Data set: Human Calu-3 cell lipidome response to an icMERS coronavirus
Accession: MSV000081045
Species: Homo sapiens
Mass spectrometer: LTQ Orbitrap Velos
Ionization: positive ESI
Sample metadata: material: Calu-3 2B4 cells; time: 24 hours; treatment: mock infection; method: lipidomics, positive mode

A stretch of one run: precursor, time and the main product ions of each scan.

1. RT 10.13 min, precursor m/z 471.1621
[385.0682, 999] [193.0005, 404] [403.0017, 202] [427.1335, 112] [386.1335, 106] [453.3216, 103] [199.0558, 68] [435.2505, 62] [261.1108, 50] [454.3038, 39] [413.3017, 31] [311.1411, 28] [452.4912, 28] [217.1017, 25]

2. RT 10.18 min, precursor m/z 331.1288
[275.0514, 999] [174.9314, 618] [231.0170, 357] [313.2111, 144] [226.9999, 108] [271.2140, 83] [82.9886, 65] [180.9786, 63] [253.0042, 60] [270.2601, 58] [101.0563, 40] [148.9892, 33] [254.9688, 32] [314.2902, 32]

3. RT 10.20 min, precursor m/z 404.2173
[386.2431, 999] [387.3588, 596] [320.3370, 166] [332.2208, 152] [345.2368, 116] [369.3262, 109] [372.3205, 105] [376.3204, 104] [344.3286, 97] [359.3559, 91] [263.1654, 91] [348.2674, 88] [233.1404, 76] [368.2964, 75]

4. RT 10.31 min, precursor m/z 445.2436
[353.1862, 999] [391.1413, 469] [165.0302, 386] [128.9530, 204] [297.1228, 171] [241.0612, 101] [374.7189, 78] [237.8783, 67] [105.9202, 65] [425.5041, 63] [93.9195, 56] [100.0249, 54]

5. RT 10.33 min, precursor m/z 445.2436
[391.1613, 999] [353.1937, 602] [429.2398, 370] [430.1922, 171] [428.3372, 160] [388.2049, 68] [385.8551, 53] [335.1945, 39] [297.2143, 33] [411.4083, 30] [390.1219, 26] [279.2041, 20]

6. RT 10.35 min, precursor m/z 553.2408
[495.3179, 999] [535.2502, 723] [468.1494, 416] [536.4483, 366] [509.1702, 340] [493.0694, 301] [494.1174, 263] [497.1700, 176] [517.2516, 158] [194.9969, 147] [523.0149, 138] [527.7678, 115] [393.3535, 112] [469.0300, 107]

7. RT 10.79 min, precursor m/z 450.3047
[392.3256, 999] [394.1404, 227] [432.3848, 108] [393.1258, 73] [433.2233, 47] [391.3900, 41] [283.1663, 40] [390.2632, 36]

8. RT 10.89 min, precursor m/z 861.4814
[676.6739, 999] [774.6309, 667] [861.4821, 315] [843.2081, 252] [801.8075, 245] [852.4281, 208] [580.2991, 167] [761.5379, 164] [786.6694, 161] [844.3169, 126] [763.6951, 121] [817.8241, 120] [566.3602, 113] [677.3134, 112]

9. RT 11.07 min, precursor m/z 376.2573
[320.1572, 999] [293.2636, 820] [358.2838, 772] [318.2722, 472] [292.2165, 439] [302.2026, 391] [319.2376, 340] [359.2778, 270] [291.2365, 190] [294.2559, 180] [306.2285, 140] [209.1305, 116] [275.2426, 111] [259.1991, 100]

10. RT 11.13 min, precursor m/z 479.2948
[461.3135, 999] [392.3533, 565] [462.2997, 362] [420.9326, 239] [434.2957, 239] [367.0941, 213] [419.2076, 194] [460.3942, 193] [470.1564, 189] [379.1966, 163] [339.1642, 162] [403.2466, 113] [421.9779, 112] [414.0045, 98]

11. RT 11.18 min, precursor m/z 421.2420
[376.2580, 999] [291.1931, 458] [375.2501, 129] [321.1438, 53] [236.1252, 39] [253.1281, 37] [221.0530, 31] [235.1199, 23] [263.1126, 22]

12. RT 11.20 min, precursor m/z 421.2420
[319.2118, 999] [376.3213, 244] [337.2106, 206] [375.3012, 71] [403.4027, 56] [320.2182, 31]

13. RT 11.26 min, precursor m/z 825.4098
[825.4695, 999] [824.4898, 403]

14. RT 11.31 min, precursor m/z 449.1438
[393.0853, 999] [260.9915, 437] [337.0229, 275] [147.1164, 49]

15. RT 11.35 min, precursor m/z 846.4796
[661.6342, 999] [801.4640, 959] [401.1373, 245] [729.5008, 238] [601.3894, 221] [529.2610, 108] [728.8326, 91] [783.4459, 87] [383.2307, 50] [201.0600, 49] [329.2472, 45] [745.3875, 37] [583.3427, 37] [802.4474, 34]

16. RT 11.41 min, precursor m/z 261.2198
[243.1594, 999] [163.0686, 188] [149.0572, 142] [135.0043, 92] [177.1037, 80] [173.0580, 78] [161.0634, 77] [233.1475, 71] [187.0741, 65] [121.0160, 61] [147.0387, 58] [159.0409, 47] [153.0360, 39] [145.0161, 37]

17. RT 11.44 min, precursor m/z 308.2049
[207.1122, 999] [224.1389, 737] [291.1944, 618] [266.9882, 570] [224.9789, 261] [290.1729, 209] [291.2323, 180] [109.1001, 110] [128.9540, 104] [279.2198, 102] [187.1144, 95] [273.1832, 89] [229.0147, 89] [221.8126, 88]

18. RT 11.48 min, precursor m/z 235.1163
[217.1691, 999] [179.0906, 453] [97.0306, 403] [135.0360, 331] [165.0365, 323] [193.0760, 221] [113.0131, 202] [175.1237, 163] [137.1218, 158] [151.1095, 154] [189.1382, 148] [149.0467, 125] [161.0856, 100] [123.0570, 83]

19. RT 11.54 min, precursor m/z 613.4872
[318.2285, 999] [613.4870, 563] [595.5702, 518] [596.3260, 398] [597.2320, 374] [531.2650, 337] [553.1985, 305] [356.1757, 262] [554.2831, 244] [604.6237, 227] [556.1774, 208] [569.0355, 204] [509.3109, 169] [568.2363, 163]

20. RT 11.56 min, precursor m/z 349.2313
[331.3166, 999] [293.1127, 261] [321.1729, 246] [291.2267, 203] [289.2180, 175] [199.1654, 156] [332.3823, 152] [303.3398, 117] [275.2276, 109] [209.2451, 102] [97.1106, 93] [123.0311, 87] [233.1927, 79] [177.1680, 73]

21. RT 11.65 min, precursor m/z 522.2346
[449.2927, 999] [504.2379, 643] [505.2701, 589] [477.9631, 176] [513.8297, 161] [337.3746, 106] [479.3349, 102] [227.0934, 100] [467.2905, 87] [466.2319, 83] [363.6858, 79] [461.4719, 74] [464.2097, 67] [462.2984, 66]

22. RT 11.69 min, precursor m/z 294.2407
[277.2152, 999] [294.2400, 995] [151.1113, 235] [170.1170, 232] [259.2048, 222] [179.1425, 171] [161.1321, 158] [241.1945, 115] [152.1066, 111] [107.0850, 107] [135.1165, 104] [196.1690, 93] [125.0956, 91] [231.2101, 91]

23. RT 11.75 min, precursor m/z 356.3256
[338.3581, 999] [339.3135, 654] [356.3203, 370] [256.2172, 311] [234.2181, 204] [282.2075, 195] [227.2060, 169] [322.3191, 111] [300.2852, 105] [321.3062, 103] [190.1790, 102] [311.3015, 98] [296.3533, 95] [297.3722, 93]

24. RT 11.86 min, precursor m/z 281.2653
[264.2225, 999] [246.1868, 406] [263.2366, 388] [245.2271, 176] [180.1146, 27] [165.1249, 25] [166.0980, 24] [185.1017, 21] [149.0596, 21] [156.0782, 21] [179.1225, 21] [170.0725, 20] [184.1032, 20]

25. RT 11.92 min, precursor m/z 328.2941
[311.1582, 999] [310.2253, 953] [228.0831, 876] [292.2154, 704] [252.9469, 503] [251.0422, 443] [209.1172, 211] [252.1142, 209] [268.1614, 203] [255.1740, 134] [270.0885, 131] [176.9567, 107] [283.2132, 106] [183.0301, 99]

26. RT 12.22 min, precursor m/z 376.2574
[320.1568, 999] [358.2968, 255] [293.2213, 239] [319.1468, 239] [292.2213, 207] [359.3499, 115] [306.2475, 87] [302.3112, 85] [318.3799, 80] [321.0604, 60] [294.2394, 59] [303.3309, 49] [316.2680, 35] [209.1086, 22]

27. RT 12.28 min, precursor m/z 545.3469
[527.3802, 999] [469.2736, 349] [485.2014, 347] [528.2358, 314] [501.1495, 245] [249.7826, 189] [487.3649, 179] [385.2979, 166] [343.1674, 155] [510.2455, 135] [447.1481, 133] [441.3442, 124] [407.3553, 117] [357.1822, 104]

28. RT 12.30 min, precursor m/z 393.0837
[337.0292, 999] [374.3119, 301] [376.2978, 218] [375.2774, 212] [308.2145, 72] [309.2224, 40] [307.1690, 23] [337.9379, 20]

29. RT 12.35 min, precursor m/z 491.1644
[491.1659, 999] [392.2774, 310] [473.3566, 268] [433.3346, 43] [431.2224, 37] [474.3990, 35] [435.3887, 29] [371.2908, 28] [257.0867, 28] [456.2420, 21] [376.3276, 20] [429.1547, 18] [483.2715, 17] [455.2609, 16]

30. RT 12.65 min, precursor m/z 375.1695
[319.1083, 999] [375.1708, 997] [263.0460, 259]

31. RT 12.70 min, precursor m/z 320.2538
[264.0060, 999] [263.0175, 349] [302.2491, 340] [303.2916, 98] [285.2935, 54] [301.2817, 44] [292.2679, 43] [284.2376, 35] [151.0721, 33] [274.2269, 32] [222.1377, 27] [278.1259, 25] [206.1399, 22]

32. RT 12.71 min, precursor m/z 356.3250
[318.2395, 999] [234.1193, 275] [149.0595, 187] [233.1187, 123] [320.2430, 117] [348.8588, 111] [96.0780, 107] [216.2631, 107] [103.0746, 92] [144.1504, 89]

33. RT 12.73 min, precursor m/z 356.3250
[318.2906, 999] [338.2097, 671] [234.1687, 420] [339.1831, 411] [320.3884, 273] [233.1277, 205] [310.2343, 165] [278.2688, 138] [256.1891, 105] [300.2254, 75] [314.0144, 65] [268.0988, 65] [226.2687, 60] [205.9831, 59]

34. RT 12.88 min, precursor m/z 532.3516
[487.3070, 999] [431.3585, 236] [515.4197, 130] [430.6781, 30]

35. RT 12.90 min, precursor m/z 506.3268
[377.1766, 999] [376.1740, 583] [433.2394, 511] [432.2366, 157] [375.1700, 103] [489.3037, 99] [320.1115, 77] [321.1134, 62] [128.9529, 35] [164.9205, 21] [319.1104, 21] [353.3071, 20]

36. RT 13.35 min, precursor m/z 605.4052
[547.4166, 999] [546.4308, 155] [509.3428, 108] [265.2689, 55] [587.3344, 46] [588.5203, 40] [267.2747, 38] [545.4051, 26]

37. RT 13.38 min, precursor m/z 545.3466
[527.5535, 999] [510.4641, 376] [528.4082, 345] [484.1723, 254] [526.7747, 230] [311.3800, 196] [487.3454, 195] [167.0062, 175] [485.2216, 163] [500.7939, 163] [502.2271, 147] [483.2402, 133] [503.2362, 130] [220.8918, 128]

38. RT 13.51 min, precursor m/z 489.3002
[377.1767, 999] [376.1742, 610] [433.2394, 355] [375.1705, 93] [472.1935, 79] [320.1111, 78] [432.2370, 73] [321.1149, 60] [489.3056, 29] [128.9536, 20]

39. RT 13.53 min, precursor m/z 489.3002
[433.2255, 999] [432.2851, 305] [377.1590, 130] [376.1647, 78] [472.2444, 65] [431.2672, 35] [471.4048, 22]

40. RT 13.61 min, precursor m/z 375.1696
[319.1083, 999] [375.1710, 591] [263.0461, 460]

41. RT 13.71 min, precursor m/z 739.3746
[545.4222, 999] [681.6807, 525] [721.4518, 443] [641.5622, 267] [655.0831, 240] [432.9807, 218] [540.1116, 187] [679.4874, 149] [484.6913, 126] [585.4197, 122] [722.4868, 120] [253.1010, 117] [501.2300, 114] [703.3384, 110]

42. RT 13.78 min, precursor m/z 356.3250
[318.2391, 999] [100.9771, 281] [149.0577, 255] [272.0926, 251] [149.1832, 235] [176.1270, 231] [147.9517, 229] [155.1316, 199]

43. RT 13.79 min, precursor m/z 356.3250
[338.2847, 999] [339.2589, 375] [234.1180, 281] [318.3058, 235] [233.1432, 167] [296.3584, 159] [217.0573, 143] [297.2159, 122] [199.0962, 114] [320.2412, 113] [256.0298, 110] [268.1494, 98] [313.2698, 90] [295.3657, 88]

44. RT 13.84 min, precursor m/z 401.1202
[301.1364, 999] [300.1801, 798] [201.0687, 562] [299.1071, 535] [383.2562, 512] [329.2213, 226] [199.0298, 158] [343.3086, 135] [200.1171, 126] [384.3787, 122] [255.1611, 109] [345.2392, 109] [365.2922, 89] [235.0461, 80]

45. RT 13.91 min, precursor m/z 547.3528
[133.0855, 999] [164.9205, 830] [207.9953, 642] [184.8895, 597] [465.0129, 419] [315.3033, 406] [188.9753, 403] [513.6017, 384] [111.8666, 364] [499.9516, 344] [355.8162, 327] [502.6093, 323] [131.1124, 317] [385.1674, 311]

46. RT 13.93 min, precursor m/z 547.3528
[538.5651, 999] [487.3116, 732] [475.4544, 290] [529.2998, 246] [530.3360, 221] [489.2896, 79] [488.2125, 39] [331.2995, 39] [460.4105, 38] [469.1787, 33] [511.2540, 31] [539.5870, 31] [495.0979, 27] [249.9392, 26]

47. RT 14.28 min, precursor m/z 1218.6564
[1201.6470, 999] [1129.5254, 181] [1001.5406, 109] [801.4681, 109] [601.3286, 75] [729.3954, 61] [929.4828, 52] [1183.6283, 45] [401.2043, 43] [529.3622, 25] [1111.6421, 23]

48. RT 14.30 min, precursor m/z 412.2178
[355.1489, 999] [356.1569, 636] [412.2191, 374] [313.1513, 186] [257.0890, 47] [369.2137, 26] [328.1614, 24] [298.0793, 20]

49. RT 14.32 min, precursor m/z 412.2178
[356.2040, 999] [355.2201, 327] [369.3280, 150] [313.1861, 73] [357.2006, 57] [394.3757, 28] [395.3947, 25]

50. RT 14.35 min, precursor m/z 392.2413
[392.2435, 999] [308.1857, 597] [307.1837, 334] [306.1804, 92] [374.2469, 22] [364.2437, 19] [309.1756, 19] [290.1803, 16] [162.9398, 13]

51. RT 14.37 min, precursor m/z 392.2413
[374.2779, 999] [308.2144, 761] [307.2228, 586] [290.2149, 188] [306.2318, 175] [309.1789, 102] [289.1768, 72] [364.2911, 32]

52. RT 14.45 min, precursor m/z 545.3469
[527.4518, 999] [528.4817, 691] [486.7794, 303] [460.5258, 295] [487.3847, 273] [485.3931, 261] [207.8016, 255] [425.1785, 230] [484.1692, 227] [501.0649, 193] [489.3870, 165] [502.0681, 159] [433.6817, 155] [351.1450, 150]

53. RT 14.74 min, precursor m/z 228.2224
[211.1831, 999] [193.1614, 443] [210.1984, 191] [192.2292, 72] [191.1834, 65] [166.0918, 51]

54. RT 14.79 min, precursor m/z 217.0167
[157.0533, 999] [173.0419, 807] [155.0514, 690] [199.0761, 520] [175.0927, 306] [149.1088, 299] [161.1952, 212] [158.0370, 193] [176.0576, 178] [147.0004, 107] [135.0948, 46] [159.0064, 38] [116.0126, 37] [95.1030, 32]

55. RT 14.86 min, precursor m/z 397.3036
[379.2317, 999] [337.2469, 365] [309.1469, 319] [380.4079, 291] [298.2964, 256] [163.0714, 162] [341.1083, 155] [339.3280, 143] [275.2474, 127] [237.1519, 126] [369.3192, 126] [361.1357, 126] [351.3005, 121] [257.0203, 100]

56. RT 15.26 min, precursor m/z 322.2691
[322.2700, 999] [305.2476, 6]

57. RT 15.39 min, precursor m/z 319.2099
[263.0462, 999] [165.0905, 50] [261.1847, 33] [197.1533, 31] [301.2139, 23] [169.1584, 20]

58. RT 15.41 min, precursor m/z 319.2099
[263.0613, 999] [301.3459, 130] [197.1206, 123] [207.0321, 118] [264.0095, 45]

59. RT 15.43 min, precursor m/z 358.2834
[341.2437, 999] [229.1000, 822] [320.2874, 629] [228.0668, 590] [340.2366, 229] [227.1116, 184] [322.3048, 72] [302.2837, 46] [269.0083, 23]

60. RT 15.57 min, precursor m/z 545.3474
[184.0017, 999] [527.3640, 966] [526.4186, 266] [185.0602, 209] [485.1352, 92] [528.3420, 75] [486.2347, 53] [266.0636, 43] [487.1992, 40] [255.2103, 37] [509.3494, 30] [510.3321, 29] [457.4640, 27] [318.2424, 27]

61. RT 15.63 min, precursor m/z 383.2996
[365.3529, 999] [323.2211, 321] [261.2407, 266] [325.2128, 182] [327.2741, 178] [309.3398, 163] [366.2953, 159] [337.3280, 123] [305.2164, 92] [341.2172, 79] [297.2476, 78] [355.2650, 77] [255.1892, 72] [271.1801, 72]

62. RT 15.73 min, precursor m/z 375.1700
[263.0460, 999] [319.1083, 920] [375.1709, 228] [291.1932, 81] [255.2311, 57] [256.2346, 21]

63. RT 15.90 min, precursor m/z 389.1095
[371.2491, 999] [372.2801, 283] [353.2768, 165] [370.3214, 133] [333.2461, 132] [255.2629, 121] [331.1816, 117] [329.1580, 99] [149.0344, 89] [297.1041, 84] [132.9745, 79] [277.2965, 78] [380.9339, 78] [305.0289, 76]

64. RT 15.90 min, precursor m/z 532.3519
[375.1710, 999] [431.2329, 825] [487.2958, 311] [532.3509, 154] [319.1079, 42]

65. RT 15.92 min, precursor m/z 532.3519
[487.2901, 999] [431.2161, 284] [515.4374, 24]

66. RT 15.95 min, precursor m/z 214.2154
[196.1131, 999] [157.9385, 561] [197.1878, 512] [179.1522, 454] [156.1892, 249] [114.0518, 192] [161.1348, 169] [186.0797, 169] [177.1780, 152] [156.9783, 142] [116.1049, 140] [178.0716, 116] [100.0675, 111] [94.9939, 101]

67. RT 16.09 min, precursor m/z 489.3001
[377.1771, 999] [376.1744, 631] [320.1120, 200] [321.1147, 189] [433.2392, 122] [375.1722, 98] [319.1073, 77] [432.2357, 33] [210.1087, 22]

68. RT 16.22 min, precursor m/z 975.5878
[488.3854, 999] [487.3461, 667] [489.3748, 570] [376.1635, 542] [432.3037, 519] [375.1877, 501] [431.2200, 349] [377.1832, 210] [433.2760, 205] [319.1251, 141] [320.1011, 78] [263.0542, 52] [321.0050, 49] [264.0226, 35]

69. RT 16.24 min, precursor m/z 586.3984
[487.3453, 999] [526.4084, 650] [569.4250, 324] [568.4436, 265] [545.2790, 150] [544.1224, 135] [525.3322, 111] [431.2929, 97] [530.2318, 92] [527.3784, 89] [512.3566, 81] [419.2962, 73] [475.3411, 60] [565.6769, 51]

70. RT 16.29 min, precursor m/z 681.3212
[194.9275, 999] [664.3398, 737] [663.4499, 183] [623.3489, 94] [519.3012, 31] [312.2977, 27] [621.4552, 26] [595.9116, 25] [646.4908, 22] [520.3219, 21]

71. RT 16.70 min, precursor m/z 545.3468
[184.0726, 999] [104.1063, 380] [185.0767, 160] [527.3293, 122] [105.1096, 89] [128.9518, 59] [463.4519, 56] [540.8702, 46] [306.2180, 45] [190.2191, 43]

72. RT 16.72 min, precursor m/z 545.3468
[485.2379, 999] [527.4192, 631] [441.3639, 161] [459.3913, 155] [183.9753, 143] [528.4492, 135] [487.4713, 90] [167.9482, 79] [501.5735, 61] [318.2319, 61] [500.4735, 58] [509.4115, 54] [184.9681, 42] [469.3429, 41]

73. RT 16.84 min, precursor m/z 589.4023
[531.3131, 999] [572.4721, 895] [571.4451, 871] [503.2929, 447] [546.2205, 432] [567.6498, 341] [504.7260, 323] [365.3696, 276] [463.3711, 247] [532.2676, 229] [393.7247, 226] [390.4143, 224] [529.2637, 203] [526.4454, 193]

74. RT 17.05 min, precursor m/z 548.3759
[532.3709, 999] [514.3828, 395] [507.3845, 163] [531.2342, 91] [184.0265, 35] [513.4564, 33] [273.2063, 21]

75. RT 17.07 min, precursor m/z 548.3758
[184.0727, 999] [313.2361, 145] [183.1013, 125] [273.1686, 97] [201.1117, 88] [129.0541, 87] [111.0434, 59] [133.0860, 29] [255.1591, 24] [462.3730, 23] [101.0594, 21]

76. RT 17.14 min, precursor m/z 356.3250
[338.3506, 999] [339.2485, 758] [227.1832, 672] [320.3612, 440] [296.2668, 407] [268.1887, 241] [300.2881, 180] [271.0318, 123] [326.3332, 101] [321.3600, 101] [274.9150, 88] [269.1336, 79] [213.1140, 72] [100.0099, 57]

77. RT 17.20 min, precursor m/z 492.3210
[475.3575, 999] [474.5144, 232] [436.3228, 75] [483.8698, 71] [392.9257, 54] [380.3853, 40] [447.2897, 38] [484.5573, 34] [406.8589, 28] [439.4708, 26] [432.3239, 24] [449.3961, 23]

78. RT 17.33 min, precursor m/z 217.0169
[156.9907, 999] [198.9942, 760] [173.0997, 728] [155.0045, 647] [161.0829, 602] [147.0734, 562] [175.1822, 468] [189.1088, 370] [133.0807, 349] [176.0390, 348] [121.1154, 326] [135.1699, 261] [158.0229, 150] [115.0005, 117]

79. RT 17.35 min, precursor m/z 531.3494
[390.2294, 999] [389.2163, 143] [513.2834, 69] [390.8492, 39] [270.1448, 23] [388.3073, 23]

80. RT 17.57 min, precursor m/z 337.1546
[337.1547, 999] [135.0796, 35] [123.1166, 31] [109.1008, 27] [319.2593, 27] [119.9780, 20] [303.8777, 19]

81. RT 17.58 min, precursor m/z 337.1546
[319.2260, 999] [277.1141, 169] [291.2903, 121] [301.2241, 79] [223.1195, 77] [320.2538, 70] [295.2277, 68] [278.2531, 60] [318.3813, 59] [263.0706, 58] [279.2805, 54] [267.2429, 53] [240.0867, 52] [151.0963, 48]

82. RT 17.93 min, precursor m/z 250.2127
[250.2134, 999] [241.9874, 62] [223.9762, 27] [165.0899, 20] [175.1110, 17] [176.1143, 14] [151.0753, 14] [164.9209, 14] [162.0995, 11] [135.0796, 9] [161.0961, 8] [99.9550, 7] [136.0819, 7] [208.9427, 6]

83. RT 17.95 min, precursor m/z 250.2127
[232.1714, 999] [233.0926, 531] [222.1025, 377] [151.0123, 293] [193.0700, 277] [109.1465, 262] [163.1590, 202] [194.0716, 171] [192.1334, 164] [161.0740, 159] [176.0948, 112] [180.0986, 111] [208.2126, 108] [152.0522, 104]

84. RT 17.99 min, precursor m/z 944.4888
[927.4964, 999] [777.5312, 187] [909.5125, 122] [759.4879, 101] [623.3638, 84] [493.3331, 84] [643.3323, 54] [569.3736, 46] [741.4891, 43] [815.4526, 42] [926.2907, 41] [325.1613, 39] [327.2193, 35] [475.2659, 35]

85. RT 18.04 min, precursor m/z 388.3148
[269.2466, 999] [133.0848, 77] [128.9532, 50] [379.9777, 47] [306.9550, 46] [177.1116, 44] [371.2227, 44] [275.2676, 41] [203.7739, 39] [138.1222, 39] [184.8837, 38] [103.9552, 38] [145.0992, 37] [90.9084, 35]

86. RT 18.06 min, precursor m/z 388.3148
[269.3165, 999] [371.3491, 747] [370.3180, 313] [328.2366, 89] [356.3262, 80] [307.1133, 65] [343.2886, 53] [353.3662, 49] [331.0030, 48] [303.1782, 45] [332.3155, 44] [346.2262, 39] [380.3029, 32] [291.2615, 32]

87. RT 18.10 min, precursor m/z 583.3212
[565.3740, 999] [341.3319, 345] [415.4132, 103] [301.3326, 72] [566.4669, 60] [495.5019, 56] [257.2281, 56] [539.5640, 46] [177.0491, 45] [525.5239, 39] [133.0101, 36] [309.2130, 33] [498.4710, 31] [429.3880, 30]

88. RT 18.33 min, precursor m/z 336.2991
[318.2373, 999] [319.2645, 411] [290.7585, 247] [294.2880, 233] [276.1848, 232] [301.2760, 175] [280.1480, 164] [300.2215, 122] [210.1529, 115] [136.9694, 93] [123.0221, 92] [278.2155, 89] [240.1123, 82] [309.1953, 80]

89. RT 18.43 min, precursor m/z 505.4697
[364.3367, 999] [278.2433, 648] [487.3842, 433] [488.4046, 376] [363.3685, 169] [261.2379, 166] [419.3295, 125] [449.3206, 95] [447.3961, 91] [445.3039, 88] [243.2715, 77] [446.4632, 71] [448.3111, 47] [228.1862, 45]

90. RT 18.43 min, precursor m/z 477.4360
[250.2135, 999] [128.9530, 691] [243.1336, 247] [299.1984, 192] [416.1254, 164] [294.3611, 159] [145.9923, 153] [226.1273, 135]

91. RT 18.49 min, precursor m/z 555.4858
[539.5007, 999] [328.2272, 283] [537.3409, 192] [538.3715, 190] [329.1588, 139] [278.3259, 133] [415.4989, 103] [327.3076, 102] [546.8674, 96] [497.3946, 54] [495.3661, 54] [519.3732, 45] [481.4454, 43] [471.2158, 40]
